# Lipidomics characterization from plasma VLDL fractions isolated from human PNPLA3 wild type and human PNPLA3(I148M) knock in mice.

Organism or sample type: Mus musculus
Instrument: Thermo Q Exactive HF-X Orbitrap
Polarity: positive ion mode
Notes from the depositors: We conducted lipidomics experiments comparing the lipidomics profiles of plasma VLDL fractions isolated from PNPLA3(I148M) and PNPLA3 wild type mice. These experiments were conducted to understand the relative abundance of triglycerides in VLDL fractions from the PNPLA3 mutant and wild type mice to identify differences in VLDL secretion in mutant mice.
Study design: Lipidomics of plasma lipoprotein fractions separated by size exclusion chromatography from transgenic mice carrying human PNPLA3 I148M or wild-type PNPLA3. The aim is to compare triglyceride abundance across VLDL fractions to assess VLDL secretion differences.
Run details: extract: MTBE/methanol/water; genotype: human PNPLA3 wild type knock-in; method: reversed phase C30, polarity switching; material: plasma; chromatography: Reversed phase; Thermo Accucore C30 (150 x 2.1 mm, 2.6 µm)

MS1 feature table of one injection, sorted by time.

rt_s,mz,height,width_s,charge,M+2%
636,531.4079,2.3e5,7,-,-
637,854.5700,2.2e5,9,1,-
637,216.1594,1.2e5,88,-,-
638,528.4991,1.1e5,45,-,-
644,806.5549,2.3e5,22,-,-
645,309.1305,1.2e5,188,-,-
646,705.5910,3.5e5,39,1,-
649,874.5572,1.6e5,9,-,-
653,429.3727,1.2e5,75,-,-
656,445.3676,1.4e5,50,-,-
656,663.6404,1.4e5,48,-,-
658,215.0791,2.3e5,401,-,-
661,283.2128,1.2e5,165,-,-
662,730.5385,2.9e5,10,1,-
662,700.2349,1.2e5,4,-,-
665,924.2709,2.7e5,7,1,80
670,221.1759,1.5e5,339,-,-
670,249.1707,1.3e5,347,-,-
670,337.2344,1.2e5,352,-,-
671,494.4763,2.8e5,243,-,-
671,414.2697,1.3e5,90,-,-
672,415.3032,1.7e5,220,-,-
673,689.5592,4.7e5,11,1,-
677,804.5546,1.9e5,11,1,-
677,792.5547,1.6e5,10,1,-
679,544.4574,1.5e5,7,-,-
679,356.9092,1.2e5,221,-,-
681,244.1404,1.5e5,229,-,-
682,610.5772,1.7e5,7,-,-
684,808.5750,3.2e5,11,-,-
685,717.6136,1.4e5,204,-,-
687,405.1255,1.3e5,234,-,-
689,719.5712,1.3e5,6,-,-
690,540.5357,1.6e5,39,-,-
691,258.1561,1.2e5,293,-,-
692,356.2851,1.2e5,49,-,-
694,227.1006,1.2e5,32,-,-
696,204.1239,1.1e5,135,-,-
697,457.2772,1.6e5,185,-,-
698,293.1722,1.2e5,263,-,-
